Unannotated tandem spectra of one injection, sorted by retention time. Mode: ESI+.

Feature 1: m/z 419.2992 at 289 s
{"m_z": [399.233, 159.070, 167.116, 319.138, 227.129, 399.265, 400.232, 203.064, 175.136, 204.143], "RelativeIntensity": [100, 78, 75, 71, 64, 64, 63, 61, 60, 60]}

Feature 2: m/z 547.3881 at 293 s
{"m_z": [545.332, 531.301, 341.186, 452.146, 161.122, 415.240, 355.204, 183.105, 200.232, 266.145], "RelativeIntensity": [100, 88, 74, 61, 60, 59, 54, 53, 53, 53]}

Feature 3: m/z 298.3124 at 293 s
{"m_z": [280.263, 189.164, 244.118, 229.940, 281.265, 151.108, 228.094, 239.163, 279.144, 279.200], "RelativeIntensity": [100, 24, 24, 21, 21, 20, 20, 20, 19, 19]}

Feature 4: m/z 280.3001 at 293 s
{"m_z": [120.083, 225.104, 278.258, 184.208, 236.089, 146.094, 106.066, 155.109, 108.068, 212.156], "RelativeIntensity": [100, 95, 91, 89, 82, 77, 74, 70, 67, 65]}

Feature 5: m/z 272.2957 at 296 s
{"m_z": [114.872, 245.127, 125.100, 240.059, 135.002, 233.938, 158.954, 254.119, 235.077, 187.117], "RelativeIntensity": [100, 100, 83, 80, 76, 76, 73, 73, 70, 68]}

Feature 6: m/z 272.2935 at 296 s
{"m_z": [166.081, 238.084, 229.063, 136.110, 147.115, 137.140, 171.041, 203.137, 169.103, 237.175], "RelativeIntensity": [100, 90, 83, 79, 79, 76, 72, 71, 69, 65]}

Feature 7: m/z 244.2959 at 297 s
{"m_z": [128.953, 211.058, 171.098, 242.083, 170.051, 173.127, 95.050, 117.088, 121.836, 242.244], "RelativeIntensity": [100, 92, 87, 83, 72, 68, 66, 66, 66, 66]}

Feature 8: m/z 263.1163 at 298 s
{"m_z": [214.084, 155.107, 225.083, 217.076, 247.137, 88.885, 144.123, 125.029, 235.087, 261.230], "RelativeIntensity": [100, 95, 93, 86, 86, 84, 82, 81, 77, 77]}

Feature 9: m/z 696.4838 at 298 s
{"m_z": [693.918, 692.881, 693.390, 172.118, 444.244, 366.217, 507.278, 661.428, 149.057, 694.359], "RelativeIntensity": [100, 66, 61, 51, 50, 49, 49, 49, 47, 47]}

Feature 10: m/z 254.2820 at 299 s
{"m_z": [181.018, 215.032, 195.103, 163.080, 237.151, 237.184, 206.160, 217.197, 219.175, 121.095], "RelativeIntensity": [100, 83, 78, 71, 71, 69, 63, 63, 61, 54]}

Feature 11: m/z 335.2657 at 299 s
{"m_z": [333.217, 316.287, 331.245, 123.118, 304.193, 289.133, 185.094, 265.039, 324.055, 333.153], "RelativeIntensity": [100, 58, 45, 40, 40, 39, 37, 35, 35, 35]}

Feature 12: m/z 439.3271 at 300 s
{"m_z": [227.124, 417.725, 233.174, 405.292, 289.028, 419.215, 421.304, 152.107, 160.033, 300.111], "RelativeIntensity": [100, 78, 77, 76, 73, 71, 68, 63, 62, 60]}

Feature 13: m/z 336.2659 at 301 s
{"m_z": [334.292, 316.280, 334.206, 285.013, 332.881, 200.122, 244.884, 106.041, 330.764, 128.983], "RelativeIntensity": [100, 63, 56, 37, 36, 33, 33, 32, 31, 30]}

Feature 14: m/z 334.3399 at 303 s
{"m_z": [316.286, 279.223, 303.149, 113.933, 181.117, 273.938, 117.064, 110.973, 288.105, 179.023], "RelativeIntensity": [100, 54, 53, 52, 51, 51, 50, 50, 50, 48]}

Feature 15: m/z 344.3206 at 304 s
{"m_z": [240.228, 313.838, 241.074, 193.121, 286.122, 173.090, 306.140, 107.085, 191.110, 300.146], "RelativeIntensity": [100, 63, 58, 54, 52, 51, 51, 49, 49, 49]}

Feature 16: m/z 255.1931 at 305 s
{"m_z": [227.129, 210.128, 209.115, 163.108, 214.257, 181.120, 246.150, 95.052, 219.116, 95.081], "RelativeIntensity": [100, 79, 77, 72, 68, 56, 38, 36, 35, 35]}

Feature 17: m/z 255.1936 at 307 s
{"m_z": [239.104, 219.099, 209.140, 132.100, 214.248, 145.104, 200.080, 119.089, 175.149, 135.123], "RelativeIntensity": [100, 97, 89, 88, 80, 78, 77, 75, 75, 72]}

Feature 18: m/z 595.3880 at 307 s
{"m_z": [593.373, 593.324, 446.232, 586.021, 215.058, 341.215, 423.308, 177.114, 558.092, 421.243], "RelativeIntensity": [100, 48, 42, 41, 37, 37, 35, 35, 34, 33]}

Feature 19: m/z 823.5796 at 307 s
{"m_z": [820.370, 427.182, 637.702, 820.541, 467.220, 403.275, 602.964, 184.073, 227.052, 451.266], "RelativeIntensity": [100, 92, 89, 89, 86, 85, 83, 82, 79, 77]}

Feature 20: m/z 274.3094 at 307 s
{"m_z": [256.261, 257.269, 246.131, 120.046, 182.083, 257.234, 182.236, 272.303, 171.872, 215.158], "RelativeIntensity": [100, 27, 24, 22, 19, 19, 19, 16, 16, 15]}

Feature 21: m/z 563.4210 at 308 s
{"m_z": [561.336, 314.226, 239.163, 124.089, 195.112, 187.894, 162.068, 367.292, 123.039, 317.175], "RelativeIntensity": [100, 63, 60, 56, 56, 54, 52, 51, 49, 49]}

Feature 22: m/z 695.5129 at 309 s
{"m_z": [693.363, 152.117, 431.260, 255.119, 199.113, 365.144, 455.045, 133.097, 203.146, 370.112], "RelativeIntensity": [100, 49, 40, 40, 39, 37, 37, 36, 36, 36]}

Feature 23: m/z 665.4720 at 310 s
{"m_z": [663.359, 424.213, 663.442, 336.176, 187.087, 500.235, 267.117, 373.208, 227.124, 297.199], "RelativeIntensity": [100, 98, 95, 83, 76, 75, 71, 71, 70, 68]}

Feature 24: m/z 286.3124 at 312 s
{"m_z": [268.262, 279.187, 149.130, 263.002, 168.934, 268.308, 229.177, 129.130, 229.211, 245.043], "RelativeIntensity": [100, 40, 38, 38, 37, 36, 35, 32, 32, 31]}

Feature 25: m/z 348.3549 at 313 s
{"m_z": [330.297, 264.152, 137.059, 207.096, 338.178, 255.104, 346.185, 330.150, 346.237, 331.268], "RelativeIntensity": [100, 66, 65, 62, 60, 59, 59, 58, 58, 52]}

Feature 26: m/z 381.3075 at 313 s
{"m_z": [344.126, 289.137, 318.975, 306.165, 255.129, 185.008, 343.222, 379.198, 379.231, 260.067], "RelativeIntensity": [100, 83, 76, 75, 73, 71, 71, 71, 70, 67]}

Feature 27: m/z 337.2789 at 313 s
{"m_z": [335.179, 207.059, 166.129, 110.031, 283.084, 319.202, 293.193, 317.207, 335.204, 225.066], "RelativeIntensity": [100, 78, 75, 71, 67, 62, 59, 59, 59, 57]}

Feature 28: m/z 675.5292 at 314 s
{"m_z": [673.355, 673.397, 319.193, 547.238, 207.076, 673.244, 335.186, 523.398, 193.996, 362.203], "RelativeIntensity": [100, 91, 67, 61, 59, 56, 51, 50, 47, 47]}

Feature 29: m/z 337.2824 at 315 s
{"m_z": [335.218, 294.071, 300.156, 328.160, 274.241, 161.127, 167.141, 227.085, 235.068, 151.068], "RelativeIntensity": [100, 98, 91, 91, 80, 78, 77, 62, 62, 58]}

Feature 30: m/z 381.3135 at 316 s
{"m_z": [105.070, 305.225, 201.165, 229.102, 269.140, 362.183, 169.095, 121.095, 178.170, 345.241], "RelativeIntensity": [100, 94, 91, 86, 83, 80, 78, 77, 77, 77]}

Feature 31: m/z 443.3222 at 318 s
{"m_z": [322.270, 292.207, 181.125, 431.156, 253.149, 427.741, 297.823, 441.225, 395.262, 271.145], "RelativeIntensity": [100, 89, 82, 82, 69, 69, 66, 66, 65, 63]}

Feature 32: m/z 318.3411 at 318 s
{"m_z": [310.154, 231.082, 208.105, 276.970, 175.146, 211.093, 316.194, 261.146, 282.270, 268.266], "RelativeIntensity": [100, 96, 93, 84, 82, 79, 79, 77, 77, 73]}

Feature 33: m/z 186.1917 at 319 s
{"m_z": [160.950, 138.969, 141.161, 128.103, 86.060, 163.895, 156.137, 142.132, 116.971, 157.143], "RelativeIntensity": [100, 85, 82, 75, 74, 69, 67, 64, 62, 62]}

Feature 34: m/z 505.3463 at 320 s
{"m_z": [503.303, 393.218, 503.334, 397.210, 295.088, 427.177, 355.207, 191.134, 331.231, 291.195], "RelativeIntensity": [100, 68, 56, 48, 46, 43, 43, 41, 41, 40]}

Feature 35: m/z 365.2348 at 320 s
{"m_z": [219.098, 265.146, 363.211, 169.921, 239.122, 280.895, 249.235, 304.262, 325.170, 165.082], "RelativeIntensity": [100, 98, 86, 70, 70, 70, 68, 67, 67, 65]}

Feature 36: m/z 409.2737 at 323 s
{"m_z": [407.235, 300.194, 405.728, 76.049, 251.076, 391.276, 261.075, 355.233, 267.081, 295.222], "RelativeIntensity": [100, 43, 39, 37, 37, 36, 33, 32, 31, 31]}

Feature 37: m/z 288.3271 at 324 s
{"m_z": [270.277, 271.280, 252.263, 109.100, 227.200, 272.289, 212.103, 239.123, 259.204, 240.263], "RelativeIntensity": [100, 20, 8, 8, 8, 7, 6, 6, 6, 6]}

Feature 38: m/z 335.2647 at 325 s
{"m_z": [190.176, 275.142, 129.945, 291.191, 299.964, 333.191, 125.102, 179.037, 298.246, 318.204], "RelativeIntensity": [100, 100, 98, 90, 90, 88, 80, 70, 70, 70]}

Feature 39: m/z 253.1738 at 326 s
{"m_z": [185.160, 215.762, 217.083, 191.105, 251.154, 207.139, 251.125, 212.106, 131.002, 110.102], "RelativeIntensity": [100, 91, 91, 85, 82, 80, 80, 71, 62, 44]}

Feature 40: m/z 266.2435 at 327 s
{"m_z": [185.100, 183.107, 247.200, 209.045, 206.973, 239.153, 117.067, 128.107, 231.182, 83.117], "RelativeIntensity": [100, 92, 85, 73, 62, 62, 58, 57, 53, 20]}

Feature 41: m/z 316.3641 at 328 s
{"m_z": [301.220, 300.301, 141.093, 138.030, 274.172, 248.955, 277.089, 282.214, 85.997, 209.163], "RelativeIntensity": [100, 79, 77, 71, 69, 67, 67, 66, 64, 64]}

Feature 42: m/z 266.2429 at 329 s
{"m_z": [218.148, 177.093, 97.100, 220.113, 215.175, 201.970, 95.855, 221.832, 223.153, 250.833], "RelativeIntensity": [100, 89, 74, 72, 70, 59, 52, 33, 23, 23]}

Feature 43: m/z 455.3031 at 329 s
{"m_z": [453.267, 432.115, 348.291, 103.994, 203.083, 135.000, 219.181, 453.294, 294.180, 165.084], "RelativeIntensity": [100, 85, 72, 70, 70, 68, 68, 66, 63, 59]}

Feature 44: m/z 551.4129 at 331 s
{"m_z": [549.373, 549.295, 243.174, 509.733, 353.701, 526.465, 143.100, 286.058, 440.683, 181.106], "RelativeIntensity": [100, 84, 82, 40, 39, 37, 37, 37, 37, 34]}

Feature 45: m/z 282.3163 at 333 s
{"m_z": [252.268, 113.999, 189.022, 254.154, 217.056, 259.115, 109.104, 134.072, 236.116, 123.081], "RelativeIntensity": [100, 58, 55, 54, 51, 51, 47, 47, 45, 44]}

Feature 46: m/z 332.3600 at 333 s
{"m_z": [314.308, 296.290, 149.059, 227.094, 284.288, 284.140, 157.878, 189.096, 315.314, 105.032], "RelativeIntensity": [100, 71, 62, 37, 37, 35, 29, 28, 26, 25]}

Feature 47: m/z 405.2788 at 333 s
{"m_z": [348.150, 180.037, 376.197, 349.120, 321.161, 311.140, 338.120, 387.247, 322.278, 372.697], "RelativeIntensity": [100, 87, 81, 69, 67, 61, 61, 61, 59, 59]}

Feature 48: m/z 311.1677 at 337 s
{"m_z": [173.093, 148.080, 149.060, 142.940, 311.168, 161.100, 292.207, 183.105, 105.070, 124.962], "RelativeIntensity": [100, 92, 78, 77, 77, 75, 75, 72, 68, 65]}

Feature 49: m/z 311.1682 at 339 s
{"m_z": [269.284, 247.157, 282.215, 149.135, 139.117, 309.216, 166.841, 227.185, 142.114, 95.091], "RelativeIntensity": [100, 86, 85, 82, 77, 77, 75, 75, 69, 68]}

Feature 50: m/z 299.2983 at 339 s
{"m_z": [282.281, 263.231, 111.861, 219.123, 209.074, 252.264, 189.091, 257.273, 266.288, 221.219], "RelativeIntensity": [100, 37, 35, 34, 33, 32, 32, 32, 32, 30]}

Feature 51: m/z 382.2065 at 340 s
{"m_z": [109.071, 239.120, 265.143, 94.062, 343.132, 221.157, 379.249, 379.203, 295.106, 364.217], "RelativeIntensity": [100, 98, 97, 91, 79, 76, 76, 74, 72, 69]}

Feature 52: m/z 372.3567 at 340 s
{"m_z": [255.230, 268.261, 320.187, 171.097, 127.170, 311.185, 149.057, 337.238, 309.147, 308.177], "RelativeIntensity": [100, 97, 66, 59, 58, 57, 56, 54, 52, 51]}

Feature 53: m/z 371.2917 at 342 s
{"m_z": [353.233, 351.168, 255.145, 155.070, 336.373, 266.119, 210.111, 96.089, 227.128, 354.300], "RelativeIntensity": [100, 84, 78, 76, 76, 75, 72, 70, 70, 69]}

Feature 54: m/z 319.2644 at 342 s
{"m_z": [317.322, 235.212, 192.980, 301.178, 191.105, 258.277, 258.298, 281.332, 263.196, 317.187], "RelativeIntensity": [100, 48, 37, 35, 34, 32, 32, 32, 30, 29]}

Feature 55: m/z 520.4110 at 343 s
{"m_z": [184.072, 429.149, 323.158, 211.169, 226.145, 199.162, 483.390, 205.091, 229.145, 440.237], "RelativeIntensity": [100, 30, 27, 23, 23, 21, 21, 19, 19, 18]}

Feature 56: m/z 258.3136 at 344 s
{"m_z": [256.298, 106.929, 221.027, 252.963, 205.122, 123.109, 187.117, 98.852, 195.165, 225.135], "RelativeIntensity": [100, 8, 8, 8, 7, 7, 7, 7, 7, 7]}

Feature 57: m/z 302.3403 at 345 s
{"m_z": [284.290, 266.275, 285.295, 193.210, 212.232, 91.056, 236.104, 282.298, 147.118, 193.044], "RelativeIntensity": [100, 35, 29, 23, 22, 18, 18, 18, 17, 16]}

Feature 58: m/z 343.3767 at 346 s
{"m_z": [282.278, 326.298, 223.198, 228.094, 255.207, 319.668, 103.016, 107.083, 255.225, 265.179], "RelativeIntensity": [100, 93, 74, 73, 71, 71, 66, 62, 62, 60]}

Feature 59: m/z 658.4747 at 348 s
{"m_z": [656.421, 243.131, 155.102, 149.133, 477.145, 633.849, 281.273, 377.227, 646.336, 592.844], "RelativeIntensity": [100, 85, 74, 70, 70, 70, 66, 66, 66, 65]}

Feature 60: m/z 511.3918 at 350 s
{"m_z": [267.155, 268.161, 407.212, 496.600, 223.099, 508.347, 461.332, 474.713, 199.793, 261.239], "RelativeIntensity": [100, 31, 25, 16, 15, 14, 13, 13, 12, 12]}

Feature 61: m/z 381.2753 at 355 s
{"m_z": [379.238, 269.098, 327.246, 144.094, 177.130, 215.829, 289.167, 281.215, 100.076, 356.228], "RelativeIntensity": [100, 82, 81, 74, 67, 66, 62, 60, 59, 58]}

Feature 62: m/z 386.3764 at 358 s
{"m_z": [317.675, 307.151, 151.152, 179.032, 268.009, 347.152, 327.242, 120.092, 121.097, 227.056], "RelativeIntensity": [100, 90, 85, 84, 82, 82, 79, 74, 68, 68]}

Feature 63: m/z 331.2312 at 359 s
{"m_z": [289.145, 227.175, 310.172, 253.206, 219.170, 304.100, 312.162, 95.083, 255.985, 291.184], "RelativeIntensity": [100, 77, 70, 64, 63, 61, 59, 58, 58, 56]}

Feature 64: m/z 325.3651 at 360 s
{"m_z": [307.264, 282.208, 129.062, 285.158, 305.166, 233.065, 280.222, 283.265, 267.268, 296.311], "RelativeIntensity": [100, 73, 71, 71, 69, 67, 67, 61, 60, 59]}

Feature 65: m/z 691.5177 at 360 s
{"m_z": [687.392, 357.156, 687.892, 684.239, 245.065, 651.359, 670.437, 377.182, 316.683, 322.192], "RelativeIntensity": [100, 94, 78, 76, 75, 75, 70, 69, 66, 63]}

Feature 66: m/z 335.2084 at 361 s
{"m_z": [335.211, 237.160, 253.217, 291.184, 276.116, 225.926, 254.211, 315.222, 151.076, 191.104], "RelativeIntensity": [100, 80, 74, 72, 66, 63, 63, 63, 62, 60]}

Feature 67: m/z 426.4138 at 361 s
{"m_z": [408.278, 307.182, 315.200, 270.117, 408.330, 410.726, 137.096, 403.235, 327.130, 261.150], "RelativeIntensity": [100, 78, 74, 73, 72, 72, 70, 70, 69, 66]}

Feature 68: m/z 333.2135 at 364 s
{"m_z": [253.213, 269.189, 210.094, 277.251, 254.209, 272.231, 331.180, 199.039, 217.194, 107.083], "RelativeIntensity": [100, 80, 75, 69, 68, 68, 66, 63, 62, 58]}

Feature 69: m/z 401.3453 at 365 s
{"m_z": [296.298, 399.366, 317.179, 174.150, 305.135, 339.053, 105.066, 128.044, 381.158, 107.046], "RelativeIntensity": [100, 59, 41, 40, 40, 40, 39, 39, 39, 36]}

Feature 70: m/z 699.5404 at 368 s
{"m_z": [511.335, 697.377, 160.141, 215.134, 395.238, 133.093, 287.153, 408.221, 477.770, 353.230], "RelativeIntensity": [100, 54, 48, 47, 46, 43, 43, 43, 43, 42]}

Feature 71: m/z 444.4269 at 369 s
{"m_z": [442.198, 311.224, 419.178, 425.291, 293.211, 385.061, 409.307, 365.137, 368.280, 319.678], "RelativeIntensity": [100, 98, 96, 94, 92, 90, 90, 88, 87, 85]}

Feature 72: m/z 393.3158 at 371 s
{"m_z": [329.267, 257.122, 391.228, 374.235, 121.049, 235.023, 249.153, 355.162, 333.152, 359.167], "RelativeIntensity": [100, 75, 75, 74, 71, 71, 71, 71, 70, 70]}

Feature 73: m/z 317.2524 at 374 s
{"m_z": [315.221, 283.142, 135.005, 267.146, 237.023, 315.169, 277.192, 175.147, 307.284, 299.196], "RelativeIntensity": [100, 77, 66, 66, 61, 61, 60, 59, 57, 55]}

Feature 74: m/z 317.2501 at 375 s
{"m_z": [109.098, 245.220, 141.086, 277.169, 116.981, 227.190, 143.083, 302.156, 315.073, 193.010], "RelativeIntensity": [100, 96, 94, 94, 89, 89, 87, 87, 87, 85]}

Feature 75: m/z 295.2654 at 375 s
{"m_z": [163.144, 277.219, 195.098, 293.253, 235.166, 257.238, 149.130, 119.086, 177.888, 131.041], "RelativeIntensity": [100, 89, 84, 60, 52, 51, 50, 48, 48, 47]}

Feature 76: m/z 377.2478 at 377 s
{"m_z": [297.238, 298.242, 249.156, 189.121, 326.184, 364.901, 165.082, 193.057, 179.925, 359.224], "RelativeIntensity": [100, 20, 16, 15, 14, 14, 14, 14, 13, 13]}

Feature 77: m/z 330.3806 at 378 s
{"m_z": [312.325, 313.322, 119.085, 308.209, 294.303, 294.334, 143.844, 311.315, 189.151, 310.304], "RelativeIntensity": [100, 54, 18, 17, 17, 17, 16, 15, 15, 15]}

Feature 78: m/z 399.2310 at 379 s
{"m_z": [283.263, 339.919, 276.341, 105.035, 332.185, 344.173, 307.259, 308.111, 321.032, 321.253], "RelativeIntensity": [100, 36, 32, 31, 31, 30, 28, 27, 26, 26]}

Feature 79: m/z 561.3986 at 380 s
{"m_z": [365.140, 559.296, 529.291, 110.109, 504.289, 510.326, 322.167, 495.279, 558.802, 156.931], "RelativeIntensity": [100, 64, 59, 57, 56, 56, 55, 52, 52, 51]}

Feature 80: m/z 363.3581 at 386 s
{"m_z": [178.117, 108.843, 107.083, 195.125, 309.181, 133.083, 177.120, 212.150, 116.972, 355.331], "RelativeIntensity": [100, 98, 95, 88, 83, 80, 76, 71, 69, 69]}

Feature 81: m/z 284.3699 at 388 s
{"m_z": [231.164, 184.183, 240.133, 257.174, 242.133, 225.146, 109.096, 182.163, 245.146, 157.011], "RelativeIntensity": [100, 95, 89, 87, 84, 82, 76, 75, 75, 71]}

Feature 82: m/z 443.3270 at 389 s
{"m_z": [363.307, 195.120, 441.746, 257.244, 155.112, 363.162, 397.183, 441.270, 401.116, 407.353], "RelativeIntensity": [100, 26, 23, 22, 20, 20, 18, 17, 17, 16]}

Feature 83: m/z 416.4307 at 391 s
{"m_z": [297.279, 414.350, 107.087, 223.138, 300.049, 397.235, 413.963, 133.090, 136.924, 273.790], "RelativeIntensity": [100, 80, 60, 28, 28, 28, 28, 27, 27, 27]}

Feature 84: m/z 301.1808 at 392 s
{"m_z": [245.074, 205.016, 171.130, 193.198, 194.198, 267.198, 153.133, 225.149, 155.092, 206.129], "RelativeIntensity": [100, 79, 78, 78, 74, 74, 72, 72, 69, 69]}

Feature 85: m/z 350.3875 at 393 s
{"m_z": [313.193, 235.096, 107.085, 289.184, 305.162, 293.116, 309.341, 227.175, 307.203, 95.012], "RelativeIntensity": [100, 91, 78, 77, 75, 73, 69, 67, 67, 66]}

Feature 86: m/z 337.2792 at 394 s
{"m_z": [291.196, 304.180, 227.184, 104.905, 186.106, 304.256, 112.082, 193.104, 292.195, 294.208], "RelativeIntensity": [100, 81, 71, 67, 67, 64, 63, 60, 60, 59]}

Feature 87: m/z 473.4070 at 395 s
{"m_z": [402.217, 282.141, 173.088, 470.431, 471.286, 227.056, 165.087, 185.146, 339.219, 371.181], "RelativeIntensity": [100, 88, 86, 86, 81, 78, 72, 72, 72, 72]}

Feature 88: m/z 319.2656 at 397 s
{"m_z": [169.074, 238.941, 293.001, 275.205, 300.233, 229.184, 317.215, 317.126, 145.087, 125.096], "RelativeIntensity": [100, 82, 82, 67, 67, 63, 62, 60, 58, 57]}

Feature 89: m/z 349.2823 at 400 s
{"m_z": [308.674, 95.006, 293.147, 307.218, 347.282, 189.165, 347.167, 246.878, 251.231, 269.105], "RelativeIntensity": [100, 73, 69, 69, 64, 63, 61, 59, 55, 41]}

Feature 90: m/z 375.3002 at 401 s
{"m_z": [344.203, 337.235, 313.236, 105.009, 373.300, 357.225, 140.035, 373.351, 373.262, 343.653], "RelativeIntensity": [100, 88, 84, 79, 76, 65, 62, 62, 60, 59]}

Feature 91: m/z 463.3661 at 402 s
{"m_z": [424.276, 461.302, 461.253, 283.175, 209.054, 357.172, 289.184, 133.083, 443.269, 127.037], "RelativeIntensity": [100, 77, 53, 38, 37, 35, 32, 31, 30, 29]}

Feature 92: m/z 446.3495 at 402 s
{"m_z": [444.339, 443.322, 202.959, 147.089, 159.123, 314.671, 423.238, 309.983, 300.287, 253.146], "RelativeIntensity": [100, 89, 87, 75, 74, 71, 68, 67, 64, 63]}

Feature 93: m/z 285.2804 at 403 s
{"m_z": [231.134, 135.116, 233.178, 189.080, 283.162, 156.070, 163.147, 265.136, 207.896, 226.226], "RelativeIntensity": [100, 98, 98, 91, 89, 87, 86, 80, 79, 79]}

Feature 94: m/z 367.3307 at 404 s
{"m_z": [365.137, 119.004, 365.245, 305.170, 294.700, 365.229, 310.137, 286.137, 320.694, 183.013], "RelativeIntensity": [100, 86, 86, 79, 69, 68, 64, 63, 63, 62]}

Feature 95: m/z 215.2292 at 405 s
{"m_z": [173.104, 95.085, 132.959, 103.087, 209.080, 117.088, 182.026, 213.076, 119.045], "RelativeIntensity": [100, 89, 80, 78, 78, 75, 75, 64, 29]}

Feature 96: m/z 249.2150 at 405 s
{"m_z": [111.080, 167.103, 190.121, 233.220, 164.020, 106.140], "RelativeIntensity": [100, 93, 77, 77, 23, 14]}

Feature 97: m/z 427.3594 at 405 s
{"m_z": [311.295, 324.325, 411.313, 149.133, 425.264, 309.265, 286.217, 336.223, 344.222, 329.698], "RelativeIntensity": [100, 18, 11, 11, 10, 10, 10, 10, 9, 9]}

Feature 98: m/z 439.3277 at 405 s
{"m_z": [145.052, 318.690, 307.664, 315.282, 239.141, 403.199, 419.285, 257.183, 135.113, 135.002], "RelativeIntensity": [100, 91, 85, 75, 72, 72, 72, 69, 65, 63]}

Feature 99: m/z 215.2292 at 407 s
{"m_z": [199.143, 213.137, 117.088, 188.128, 103.068, 215.233, 172.050, 174.991, 179.186], "RelativeIntensity": [100, 98, 84, 76, 74, 74, 68, 66, 64]}

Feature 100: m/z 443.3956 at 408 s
{"m_z": [93.068, 313.203, 167.100, 322.180, 349.156, 387.657, 409.274, 233.192, 420.249, 431.254], "RelativeIntensity": [100, 100, 95, 89, 84, 83, 83, 78, 77, 75]}

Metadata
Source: Homo sapiens
Instrument: maXis
Clinical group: healthy
Material: skin swab
Method: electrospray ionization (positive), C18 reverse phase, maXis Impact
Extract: ethanol-water (1:1)
Study: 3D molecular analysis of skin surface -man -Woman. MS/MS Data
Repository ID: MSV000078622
